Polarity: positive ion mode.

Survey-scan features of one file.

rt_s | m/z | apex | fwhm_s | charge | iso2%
45 | 414.882 | 1.2e2 | 4 | - | -
45 | 184.964 | 9.2e1 | 4 | - | -
45 | 330.897 | 8.9e1 | 4 | - | -
45 | 670.816 | 8.3e1 | 4 | - | -
45 | 225.988 | 7.1e1 | 4 | - | -
45 | 128.021 | 6.4e1 | 5 | - | -
45 | 710.776 | 6.1e1 | 4 | - | -
45 | 151.036 | 6.0e1 | 5 | - | -
45 | 646.801 | 5.6e1 | 4 | - | -
45 | 580.812 | 4.2e1 | 4 | - | -
45 | 696.785 | 3.6e1 | 4 | - | -
45 | 754.763 | 3.3e1 | 4 | - | -
51 | 120.066 | 4.5e1 | 6 | - | -
52 | 102.056 | 5.9e1 | 4 | - | -
52 | 297.079 | 2.8e1 | 13 | - | -
54 | 139.918 | 2.6e1 | 6 | - | -
55 | 116.069 | 2.8e2 | 3 | - | -
56 | 381.076 | 1.5e3 | 5 | 1 | 13
56 | 263.014 | 6.3e2 | 7 | - | -
56 | 365.104 | 1.3e2 | 4 | - | -
56 | 247.044 | 1.0e2 | 7 | - | -
56 | 127.039 | 5.2e1 | 4 | - | -
56 | 189.038 | 4.7e1 | 6 | - | -
57 | 513.967 | 3.7e2 | 3 | - | -
57 | 497.992 | 3.1e1 | 6 | - | -
57 | 134.047 | 2.8e1 | 9 | - | -
59 | 130.086 | 1.2e2 | 5 | - | -
59 | 306.998 | 8.6e1 | 11 | - | -
59 | 172.979 | 6.6e1 | 11 | - | -
59 | 379.016 | 2.3e1 | 8 | - | -
61 | 118.087 | 5.6e1 | 6 | - | -
62 | 277.032 | 7.4e1 | 12 | - | -
62 | 533.063 | 5.8e1 | 9 | - | -
63 | 230.990 | 2.8e1 | 9 | - | -
66 | 396.993 | 8.1e1 | 11 | - | -
66 | 233.971 | 6.0e1 | 6 | - | -
66 | 189.962 | 2.3e1 | 10 | - | -
67 | 324.969 | 2.3e2 | 10 | - | -
67 | 231.976 | 1.0e2 | 12 | - | -
67 | 326.969 | 9.4e1 | 12 | - | -
67 | 321.965 | 4.0e1 | 8 | - | -
67 | 229.964 | 2.6e1 | 12 | - | -
67 | 398.987 | 2.5e1 | 5 | - | -
67 | 322.976 | 2.5e1 | 9 | - | -
68 | 236.957 | 6.3e1 | 10 | - | -
68 | 452.845 | 3.4e1 | 6 | - | -
68 | 169.974 | 3.3e1 | 9 | - | -
68 | 238.955 | 2.4e1 | 11 | - | -
70 | 493.976 | 3.3e1 | 15 | - | -
72 | 154.970 | 2.3e1 | 13 | - | -
75 | 110.009 | 3.2e1 | 8 | - | -
77 | 118.085 | 6.5e1 | 5 | - | -
77 | 308.974 | 2.4e1 | 11 | - | -
79 | 130.084 | 2.6e2 | 3 | - | -
79 | 277.033 | 9.2e1 | 6 | - | -
79 | 141.960 | 3.3e1 | 31 | - | -
83 | 142.993 | 2.9e1 | 23 | - | -
85 | 150.058 | 2.7e1 | 5 | - | -
86 | 157.975 | 1.3e2 | 5 | - | -
86 | 159.969 | 5.8e1 | 4 | - | -
87 | 308.088 | 1.0e3 | 6 | 1 | 10
87 | 199.004 | 2.8e1 | 6 | - | -
88 | 179.051 | 7.4e1 | 4 | - | -
88 | 123.056 | 3.9e1 | 5 | - | -
89 | 745.136 | 5.1e1 | 6 | - | -
90 | 700.026 | 5.5e1 | 6 | - | -
90 | 686.008 | 4.3e1 | 7 | - | -
91 | 196.045 | 6.6e2 | 5 | - | -
91 | 358.099 | 6.6e2 | 4 | 1 | -
91 | 493.976 | 4.9e2 | 6 | - | -
91 | 495.973 | 2.8e2 | 6 | - | -
91 | 931.028 | 2.6e2 | 4 | - | -
91 | 476.007 | 1.6e2 | 5 | - | -
91 | 933.025 | 1.5e2 | 3 | - | -
91 | 928.018 | 1.3e2 | 5 | 1 | -
91 | 494.972 | 1.1e2 | 7 | - | -
91 | 438.054 | 9.4e1 | 3 | - | -
91 | 968.985 | 9.0e1 | 5 | - | -
91 | 198.044 | 8.8e1 | 4 | - | -
91 | 497.973 | 7.6e1 | 7 | - | -
91 | 146.065 | 7.5e1 | 10 | - | -
91 | 414.017 | 6.4e1 | 6 | - | -
91 | 460.019 | 4.5e1 | 7 | - | -
91 | 913.056 | 4.4e1 | 4 | - | -
91 | 276.003 | 4.4e1 | 6 | - | -
91 | 702.027 | 3.1e1 | 7 | - | -
91 | 416.017 | 2.9e1 | 5 | - | -
91 | 128.051 | 2.4e1 | 5 | - | -
91 | 132.049 | 2.1e1 | 5 | - | -
92 | 178.036 | 7.1e1 | 9 | - | -
92 | 460.026 | 3.7e1 | 8 | - | -
92 | 292.991 | 3.5e1 | 7 | - | -
92 | 145.052 | 3.4e1 | 7 | - | -
96 | 411.007 | 3.5e1 | 8 | - | -
98 | 130.050 | 5.9e1 | 9 | - | -
98 | 277.034 | 5.9e1 | 6 | - | -
98 | 285.937 | 3.1e1 | 4 | - | -
99 | 213.964 | 3.0e2 | 6 | 1 | -
99 | 254.991 | 2.9e2 | 8 | - | -
99 | 256.978 | 2.2e2 | 7 | - | -
99 | 326.967 | 1.1e2 | 7 | - | -
99 | 366.096 | 4.8e1 | 10 | - | -
99 | 231.977 | 4.1e1 | 13 | - | -
99 | 502.111 | 2.4e1 | 10 | - | -
99 | 261.058 | 2.1e1 | 9 | - | -
101 | 228.966 | 6.4e1 | 7 | - | -
101 | 169.976 | 2.6e1 | 8 | - | -
102 | 154.967 | 2.9e1 | 11 | - | -
104 | 143.960 | 2.3e2 | 79 | - | -
104 | 101.966 | 6.0e1 | 78 | - | -
104 | 114.959 | 2.5e1 | 13 | - | -
107 | 154.971 | 3.1e1 | 10 | - | -
108 | 184.986 | 8.9e1 | 92 | - | -
109 | 424.100 | 9.6e1 | 6 | - | -
109 | 145.955 | 9.1e1 | 108 | - | -
109 | 140.996 | 7.1e1 | 26 | - | -
109 | 141.959 | 4.5e1 | 13 | - | -
109 | 332.132 | 4.1e1 | 8 | - | -
110 | 158.963 | 4.0e1 | 11 | - | -
112 | 307.078 | 1.7e2 | 4 | 2 | -
112 | 101.024 | 8.2e1 | 3 | - | -
112 | 484.123 | 2.6e1 | 4 | - | -
113 | 308.083 | 4.8e1 | 6 | - | -
116 | 132.102 | 1.9e2 | 4 | - | -
118 | 425.033 | 3.8e1 | 4 | - | -
119 | 507.992 | 2.0e2 | 5 | - | -
119 | 509.984 | 1.1e2 | 7 | - | -
119 | 210.060 | 7.8e1 | 4 | - | -
119 | 160.081 | 5.1e1 | 5 | - | -
120 | 154.970 | 2.9e1 | 8 | - | -
120 | 496.127 | 2.3e1 | 8 | - | -
121 | 132.102 | 2.0e2 | 4 | - | -
124 | 141.958 | 4.2e1 | 16 | - | -
125 | 143.959 | 1.9e2 | 8 | - | -
125 | 139.989 | 3.5e1 | 35 | - | -
127 | 140.995 | 6.4e1 | 17 | - | -
129 | 154.967 | 3.5e1 | 34 | - | -
131 | 142.992 | 3.1e1 | 49 | - | -
138 | 154.971 | 3.1e1 | 10 | - | -
140 | 146.061 | 3.2e1 | 7 | - | -
141 | 140.949 | 2.6e1 | 9 | - | -
142 | 138.982 | 3.4e1 | 8 | - | -
147 | 154.966 | 3.3e1 | 8 | - | -
148 | 223.059 | 2.3e1 | 13 | - | -
151 | 186.961 | 5.5e1 | 9 | - | -
152 | 166.085 | 3.9e2 | 4 | - | -
152 | 120.081 | 2.1e2 | 4 | - | -
155 | 186.968 | 6.2e1 | 8 | - | -
156 | 138.980 | 4.5e1 | 57 | - | -
159 | 140.953 | 3.8e1 | 58 | - | -
160 | 141.959 | 4.2e1 | 27 | - | -
164 | 100.012 | 3.3e1 | 56 | - | -
165 | 138.977 | 3.8e1 | 8 | - | -
165 | 137.964 | 3.1e1 | 21 | - | -
165 | 186.986 | 3.1e1 | 9 | - | -
169 | 400.147 | 8.1e1 | 4 | - | -
170 | 101.507 | 2.7e1 | 30 | - | -
175 | 154.968 | 3.4e1 | 34 | - | -
176 | 140.951 | 3.9e1 | 14 | - | -
180 | 125.965 | 2.4e1 | 15 | - | -
184 | 100.962 | 2.2e1 | 11 | - | -
185 | 392.146 | 6.4e1 | 4 | - | -
186 | 477.981 | 6.2e2 | 3 | 1 | -
186 | 342.103 | 1.6e2 | 4 | - | -
187 | 162.040 | 8.3e1 | 4 | - | -
188 | 141.959 | 3.6e1 | 19 | - | -
188 | 113.965 | 3.1e1 | 74 | - | -
188 | 137.966 | 2.9e1 | 15 | - | -
189 | 154.970 | 3.0e1 | 21 | - | -
191 | 139.988 | 3.9e1 | 14 | - | -
193 | 307.169 | 2.9e1 | 4 | - | -
195 | 141.955 | 2.8e1 | 11 | - | -
196 | 125.967 | 2.4e1 | 21 | - | -
197 | 158.962 | 7.1e1 | 92 | - | -
197 | 182.964 | 2.4e1 | 16 | - | -
198 | 138.978 | 5.5e1 | 9 | - | -
198 | 101.966 | 4.5e1 | 23 | - | -
198 | 111.018 | 2.8e1 | 3 | - | -
200 | 130.966 | 2.2e1 | 8 | - | -
201 | 550.039 | 7.8e2 | 3 | - | -
201 | 234.098 | 3.2e2 | 4 | - | -
201 | 553.033 | 1.1e2 | 3 | - | -
201 | 145.053 | 2.8e1 | 6 | - | -
202 | 202.125 | 5.7e2 | 3 | - | -
202 | 467.075 | 1.2e2 | 4 | - | -
203 | 130.065 | 4.5e2 | 4 | 1 | -
203 | 504.987 | 4.1e2 | 5 | - | -
203 | 369.111 | 3.5e2 | 3 | - | -
203 | 506.985 | 2.2e2 | 4 | 1 | 31
203 | 422.023 | 6.2e1 | 4 | - | -
203 | 546.021 | 4.4e1 | 3 | - | -
204 | 354.002 | 2.9e1 | 5 | - | -
208 | 141.959 | 5.8e1 | 15 | - | -
209 | 184.984 | 6.1e1 | 9 | - | -
210 | 145.953 | 5.9e1 | 8 | - | -
211 | 101.965 | 3.8e1 | 15 | - | -
211 | 125.968 | 3.0e1 | 28 | - | -
212 | 757.225 | 2.0e2 | 4 | - | -
213 | 140.993 | 6.0e1 | 25 | - | -
215 | 140.951 | 4.3e1 | 16 | - | -
216 | 142.994 | 2.2e1 | 8 | - | -
217 | 184.986 | 6.1e1 | 31 | - | -
220 | 141.961 | 4.5e1 | 21 | - | -
221 | 142.991 | 2.7e1 | 11 | - | -
223 | 742.228 | 1.9e3 | 4 | 1 | -
223 | 595.166 | 9.0e2 | 4 | - | -
223 | 433.112 | 7.3e2 | 4 | - | -
223 | 651.085 | 1.3e2 | 4 | 1 | -
223 | 597.174 | 7.9e1 | 4 | - | -
224 | 143.960 | 1.3e2 | 88 | - | -
224 | 154.968 | 3.5e1 | 50 | - | -
225 | 111.019 | 5.2e1 | 7 | - | -
225 | 101.966 | 4.3e1 | 78 | - | -
225 | 139.988 | 2.7e1 | 7 | - | -
227 | 182.962 | 2.3e1 | 29 | - | -
229 | 207.065 | 2.8e2 | 3 | - | -
233 | 332.024 | 7.0e1 | 6 | - | -
235 | 160.075 | 4.4e2 | 3 | - | -
235 | 534.997 | 3.1e2 | 3 | - | -
235 | 536.990 | 1.5e2 | 4 | - | -
237 | 207.065 | 6.1e1 | 6 | - | -
238 | 611.160 | 3.0e2 | 3 | - | -
239 | 140.953 | 4.2e1 | 50 | - | -
239 | 111.016 | 3.3e1 | 8 | - | -
242 | 184.987 | 6.0e1 | 50 | - | -
244 | 757.221 | 4.1e1 | 6 | - | -
244 | 141.959 | 3.7e1 | 9 | - | -
244 | 139.989 | 3.1e1 | 14 | - | -
244 | 114.970 | 2.1e1 | 9 | - | -
245 | 133.976 | 3.3e1 | 57 | - | -
246 | 145.954 | 7.9e1 | 32 | - | -
248 | 1343.356 | 9.7e1 | 6 | 1 | -
250 | 709.053 | 1.7e2 | 4 | - | -
250 | 231.977 | 1.4e2 | 5 | - | -
251 | 193.048 | 7.3e2 | 7 | 1 | -
251 | 422.001 | 4.1e1 | 8 | - | -
253 | 139.986 | 3.2e1 | 7 | - | -
254 | 236.184 | 3.3e2 | 4 | - | -
254 | 699.091 | 1.2e2 | 3 | - | -
254 | 382.988 | 6.4e1 | 8 | - | -
255 | 595.166 | 7.5e3 | 4 | - | -
255 | 433.110 | 4.9e2 | 7 | - | -
255 | 597.176 | 4.4e2 | 4 | - | -
255 | 648.078 | 1.3e2 | 5 | - | -
255 | 489.032 | 9.6e1 | 4 | 1 | 59
255 | 287.058 | 5.3e1 | 4 | - | -
256 | 111.020 | 2.3e1 | 7 | - | -
257 | 449.101 | 1.0e2 | 6 | - | -
259 | 141.958 | 4.8e1 | 13 | - | -
260 | 741.225 | 7.9e1 | 6 | - | -
260 | 142.989 | 2.3e1 | 7 | - | -
261 | 128.951 | 2.2e1 | 23 | - | -
263 | 138.981 | 5.0e1 | 36 | - | -
265 | 154.970 | 3.3e1 | 30 | - | -
266 | 125.966 | 2.8e1 | 47 | - | -
268 | 113.965 | 4.5e1 | 42 | - | -
270 | 595.167 | 3.8e1 | 11 | - | -
271 | 140.992 | 5.4e1 | 20 | - | -
271 | 142.993 | 2.5e1 | 34 | - | -
271 | 182.962 | 2.1e1 | 32 | - | -
275 | 580.176 | 2.4e3 | 4 | 1 | 4
275 | 433.110 | 2.3e3 | 4 | 1 | -
275 | 1213.262 | 3.9e2 | 4 | 1 | -
275 | 676.118 | 3.5e2 | 5 | - | -
275 | 530.061 | 2.9e2 | 5 | - | -
275 | 678.119 | 1.6e2 | 3 | - | -
275 | 717.148 | 1.4e2 | 4 | - | -
275 | 571.088 | 1.3e2 | 4 | - | -
275 | 632.083 | 1.3e2 | 5 | 1 | -
275 | 635.091 | 6.3e1 | 5 | - | -
275 | 528.062 | 4.0e1 | 4 | - | -
275 | 101.011 | 2.9e1 | 9 | - | -
276 | 532.057 | 1.5e2 | 7 | - | -
276 | 129.054 | 3.4e1 | 7 | - | -
280 | 135.972 | 2.1e1 | 29 | - | -
282 | 154.967 | 3.0e1 | 24 | - | -
284 | 139.987 | 3.7e1 | 20 | - | -
284 | 114.971 | 2.2e1 | 11 | - | -
287 | 111.019 | 5.7e1 | 7 | - | -
288 | 355.118 | 6.1e1 | 6 | - | -
288 | 138.978 | 5.9e1 | 34 | - | -
288 | 141.960 | 4.8e1 | 22 | - | -
288 | 113.963 | 4.0e1 | 6 | - | -
289 | 186.986 | 2.9e1 | 11 | - | -
290 | 140.990 | 5.1e1 | 5 | - | -
292 | 681.163 | 2.1e2 | 6 | - | -
292 | 350.006 | 4.9e1 | 5 | - | -
292 | 412.010 | 3.2e1 | 5 | - | -
293 | 1077.171 | 2.0e3 | 4 | 1 | 54
293 | 737.087 | 1.4e3 | 4 | - | -
293 | 647.125 | 1.1e3 | 6 | 1 | -
293 | 340.078 | 6.5e2 | 4 | - | -
293 | 739.085 | 6.4e2 | 4 | - | -
293 | 1075.169 | 5.3e2 | 5 | - | -
293 | 323.075 | 3.7e2 | 4 | - | -
293 | 394.043 | 3.2e2 | 4 | - | -
293 | 698.193 | 2.6e2 | 8 | 1 | -
293 | 175.039 | 2.4e2 | 4 | 1 | -
293 | 1420.259 | 2.3e2 | 3 | - | -
293 | 353.017 | 2.3e2 | 6 | 1 | -
293 | 1070.164 | 2.1e2 | 6 | - | -
293 | 339.070 | 2.0e2 | 8 | - | -
293 | 679.149 | 1.9e2 | 5 | 1 | -
293 | 438.032 | 1.6e2 | 8 | - | -
293 | 703.149 | 1.6e2 | 5 | - | -
293 | 736.095 | 1.3e2 | 8 | - | -
293 | 397.011 | 1.2e2 | 5 | - | -
293 | 1061.152 | 1.2e2 | 3 | - | -
293 | 517.133 | 9.9e1 | 6 | - | -
293 | 440.025 | 8.5e1 | 6 | - | -
293 | 342.088 | 8.5e1 | 8 | - | -
293 | 1072.166 | 7.5e1 | 6 | - | -
293 | 392.044 | 5.5e1 | 8 | - | -
293 | 326.064 | 3.4e1 | 7 | - | -
293 | 169.977 | 3.0e1 | 11 | - | -
293 | 871.139 | 3.0e1 | 6 | - | -
294 | 231.977 | 2.0e2 | 10 | - | -
294 | 486.972 | 3.2e1 | 7 | - | -
294 | 415.020 | 2.6e1 | 8 | - | -
294 | 383.104 | 2.5e1 | 9 | - | -
295 | 111.019 | 5.2e1 | 7 | - | -
297 | 737.088 | 1.9e3 | 4 | 1 | 47
297 | 397.005 | 7.2e2 | 4 | - | -
297 | 358.113 | 6.2e2 | 4 | - | -
297 | 735.087 | 4.5e2 | 4 | - | -
297 | 399.002 | 3.5e2 | 5 | 1 | -
297 | 531.029 | 3.1e2 | 5 | - | -
297 | 730.084 | 2.5e2 | 5 | - | -
297 | 741.083 | 2.0e2 | 4 | 1 | -
297 | 1080.171 | 2.0e2 | 3 | - | -
297 | 435.026 | 1.9e2 | 5 | - | -
297 | 533.024 | 1.4e2 | 5 | 1 | -
297 | 325.055 | 1.1e2 | 6 | - | -
297 | 225.074 | 7.7e1 | 5 | - | -
297 | 363.068 | 7.0e1 | 5 | - | -
297 | 769.079 | 5.5e1 | 4 | - | -
297 | 862.972 | 4.9e1 | 3 | - | -
297 | 866.968 | 3.0e1 | 10 | - | -
297 | 439.032 | 2.6e1 | 5 | - | -
298 | 436.017 | 1.7e2 | 5 | 1 | -
298 | 431.024 | 5.1e1 | 4 | - | -
298 | 723.070 | 4.0e1 | 7 | - | -
298 | 327.067 | 2.3e1 | 4 | - | -
299 | 1181.311 | 5.1e1 | 8 | - | -
299 | 114.038 | 3.7e1 | 4 | - | -
303 | 140.992 | 4.7e1 | 8 | - | -
303 | 141.957 | 4.0e1 | 11 | - | -
304 | 140.953 | 4.4e1 | 22 | - | -
305 | 145.953 | 5.9e1 | 12 | - | -
307 | 186.960 | 4.4e1 | 9 | - | -
307 | 139.986 | 4.2e1 | 8 | - | -
308 | 125.964 | 3.4e1 | 13 | - | -
311 | 111.018 | 7.2e1 | 14 | - | -
311 | 579.168 | 2.5e1 | 12 | - | -
312 | 133.974 | 3.6e1 | 13 | - | -
313 | 184.989 | 5.2e1 | 11 | - | -
313 | 140.952 | 5.1e1 | 17 | - | -
313 | 130.967 | 2.1e1 | 24 | - | -
316 | 145.956 | 6.1e1 | 12 | - | -
316 | 135.969 | 2.2e1 | 27 | - | -
319 | 112.014 | 2.4e1 | 7 | - | -
319 | 187.923 | 2.1e1 | 10 | - | -
320 | 125.966 | 3.7e1 | 24 | - | -
320 | 178.991 | 2.2e1 | 70 | - | -
322 | 184.985 | 6.2e1 | 17 | - | -
322 | 145.952 | 5.3e1 | 6 | - | -
322 | 139.989 | 3.4e1 | 26 | - | -
324 | 465.096 | 2.8e2 | 4 | - | -
325 | 186.988 | 2.5e1 | 7 | - | -
327 | 111.018 | 6.4e1 | 5 | - | -
329 | 141.958 | 4.6e1 | 23 | - | -
337 | 141.960 | 5.7e1 | 14 | - | -
337 | 139.986 | 4.2e1 | 17 | - | -
339 | 182.963 | 3.1e1 | 41 | - | -
339 | 142.989 | 2.3e1 | 15 | - | -
342 | 140.990 | 6.9e1 | 9 | - | -
343 | 207.067 | 2.5e1 | 8 | - | -
344 | 186.969 | 6.3e1 | 6 | - | -
349 | 140.953 | 5.8e1 | 103 | - | -
349 | 182.961 | 2.7e1 | 7 | - | -
350 | 135.970 | 2.2e1 | 14 | - | -
352 | 137.965 | 4.9e1 | 93 | - | -
352 | 187.924 | 2.3e1 | 12 | - | -
353 | 125.965 | 3.1e1 | 50 | - | -
355 | 133.976 | 4.1e1 | 80 | - | -
360 | 111.017 | 4.7e1 | 6 | - | -
360 | 154.967 | 3.8e1 | 83 | 1 | -
360 | 142.991 | 2.3e1 | 13 | - | -
361 | 325.108 | 6.1e1 | 4 | - | -
361 | 337.106 | 3.7e1 | 4 | - | -
361 | 218.107 | 3.5e1 | 3 | - | -
361 | 550.038 | 2.8e1 | 4 | - | -
366 | 184.987 | 6.2e1 | 50 | - | -
369 | 187.927 | 2.2e1 | 21 | - | -
370 | 139.987 | 4.3e1 | 20 | - | -
373 | 207.067 | 2.9e1 | 11 | - | -
373 | 128.952 | 2.6e1 | 8 | - | -
374 | 111.018 | 7.0e1 | 6 | - | -
375 | 112.957 | 2.3e1 | 46 | - | -
376 | 342.265 | 2.3e1 | 5 | - | -
